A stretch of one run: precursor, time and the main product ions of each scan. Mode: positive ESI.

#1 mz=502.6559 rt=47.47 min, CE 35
224.180 83
243.107 85
316.005 68
336.875 104
421.033 68
430.979 59
439.301 66
445.224 54
454.224 56
457.385 95
458.942 121
465.901 97
470.715 88
482.426 204
484.329 414
485.278 999
486.827 163
500.170 61

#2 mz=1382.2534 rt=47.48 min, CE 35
1176.812 280
1343.604 999

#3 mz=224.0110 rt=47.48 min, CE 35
151.980 83
153.079 145
165.121 30
182.927 999
195.183 34
200.837 90
205.196 78
206.236 63
207.039 185
208.127 134

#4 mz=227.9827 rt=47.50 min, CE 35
186.948 999
210.149 47

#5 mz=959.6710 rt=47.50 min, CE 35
580.966 333
846.496 166
877.509 237
905.173 466
934.617 279
942.082 999
949.822 862

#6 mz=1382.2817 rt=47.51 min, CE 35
1256.385 378
1337.788 202
1350.842 999
1363.521 391

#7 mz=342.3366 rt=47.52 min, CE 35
300.810 49
324.344 999
325.199 54

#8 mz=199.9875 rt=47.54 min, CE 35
158.828 999

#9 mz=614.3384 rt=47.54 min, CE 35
221.072 246
237.111 138
285.204 112
342.670 138
361.327 161
411.450 198
418.172 122
463.149 126
483.303 100
568.312 167
569.414 98
570.864 107
577.620 127
594.212 196
595.435 613
596.377 999
597.316 722
604.826 276

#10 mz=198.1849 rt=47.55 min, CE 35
69.089 322
72.040 293
78.976 221
80.979 353
83.068 907
85.982 210
93.088 434
95.061 523
97.024 999
100.030 275
107.045 476
111.065 283
114.125 254
121.069 356
128.132 405
135.180 202
156.980 569
180.106 623

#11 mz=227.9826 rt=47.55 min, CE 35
186.955 999
210.192 71

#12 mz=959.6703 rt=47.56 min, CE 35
707.427 702
741.121 184
771.078 145
833.692 398
873.228 340
887.753 356
897.872 204
912.936 441
913.645 696
915.359 204
919.074 78
929.098 116
938.488 999
941.054 610
942.015 145
944.637 626
945.574 832
951.661 330

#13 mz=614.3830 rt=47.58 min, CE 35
221.171 102
279.125 502
315.674 199
422.058 107
463.477 200
483.835 200
543.577 260
567.025 346
568.451 206
569.280 160
571.387 210
578.096 160
579.361 281
595.863 473
596.938 999
597.602 150
599.700 251
606.130 142

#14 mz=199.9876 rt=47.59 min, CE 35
158.877 999

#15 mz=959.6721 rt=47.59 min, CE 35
832.629 279
862.328 487
882.084 122
903.831 147
912.900 561
929.362 999
934.508 344
943.554 182

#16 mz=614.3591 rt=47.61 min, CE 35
269.938 327
330.160 211
544.077 199
560.883 300
565.154 542
567.313 140
568.190 442
569.495 132
572.993 275
578.435 320
579.260 399
589.093 124
596.178 999
597.085 991
600.445 443
602.847 191
605.552 242
608.811 345

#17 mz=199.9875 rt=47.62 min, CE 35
158.926 999

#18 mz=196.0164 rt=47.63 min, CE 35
88.974 48
113.049 46
133.158 49
137.974 999
139.008 235
151.956 43
153.002 35
154.945 863
172.861 43
177.069 89
178.069 164
179.190 33

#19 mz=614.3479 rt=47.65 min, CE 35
244.161 168
285.004 139
316.182 106
375.370 122
418.395 132
490.437 949
520.833 173
554.939 180
568.257 516
569.256 380
579.435 96
585.817 110
595.806 276
596.406 884
597.491 999
600.764 144
602.687 133
605.976 108

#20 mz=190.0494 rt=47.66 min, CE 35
134.085 34
145.998 47
148.986 999
161.097 33
162.115 130
169.156 84
172.082 389

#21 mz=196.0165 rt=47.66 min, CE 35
89.030 36
110.016 35
133.147 63
135.181 37
137.994 970
139.062 80
149.094 46
150.981 72
151.969 71
154.911 999
172.927 58
177.215 65
178.169 142
184.141 103
186.903 34

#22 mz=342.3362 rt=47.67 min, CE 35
282.344 31
296.359 61
300.765 54
324.373 999

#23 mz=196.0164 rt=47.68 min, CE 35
88.968 37
109.977 42
133.060 34
135.101 77
138.002 999
139.071 186
151.920 109
153.141 71
154.868 749
163.202 33
177.055 95
178.164 179
179.109 61
184.189 108

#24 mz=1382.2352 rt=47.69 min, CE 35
1304.090 999
1317.011 477
1355.503 955

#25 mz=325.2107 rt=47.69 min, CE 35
212.148 47
213.232 35
268.159 999
269.152 975
307.173 92

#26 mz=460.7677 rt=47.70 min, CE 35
178.194 100
253.299 77
266.139 67
302.327 62
305.125 111
310.287 181
330.683 66
397.771 157
415.347 236
416.426 375
417.657 71
419.171 438
420.023 93
425.287 100
427.356 83
442.290 999
443.370 892
447.221 160

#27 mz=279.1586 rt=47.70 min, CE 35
94.876 52
149.020 371
167.034 161
201.012 82
204.876 999
219.213 52
220.972 106
233.129 49
235.020 63
236.987 40
237.981 175
243.258 58
261.157 276
262.965 36

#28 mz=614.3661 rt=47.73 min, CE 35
303.049 116
334.654 305
341.152 153
431.925 112
456.350 177
509.242 126
558.093 125
561.913 136
563.646 149
568.505 279
569.639 199
572.938 171
573.967 165
577.410 149
585.886 136
596.064 999
597.207 705
609.338 122

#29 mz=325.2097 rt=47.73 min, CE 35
212.068 44
268.133 872
269.187 999
307.196 82

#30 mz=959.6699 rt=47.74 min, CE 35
846.512 133
852.297 203
905.014 282
923.822 258
930.553 594
934.118 704
941.825 177
950.428 999

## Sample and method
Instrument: LTQ-FT (Thermo Fisher Scientific)
Sample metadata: a blank or control run
Dataset: LC-MS analysis of parsley
Repository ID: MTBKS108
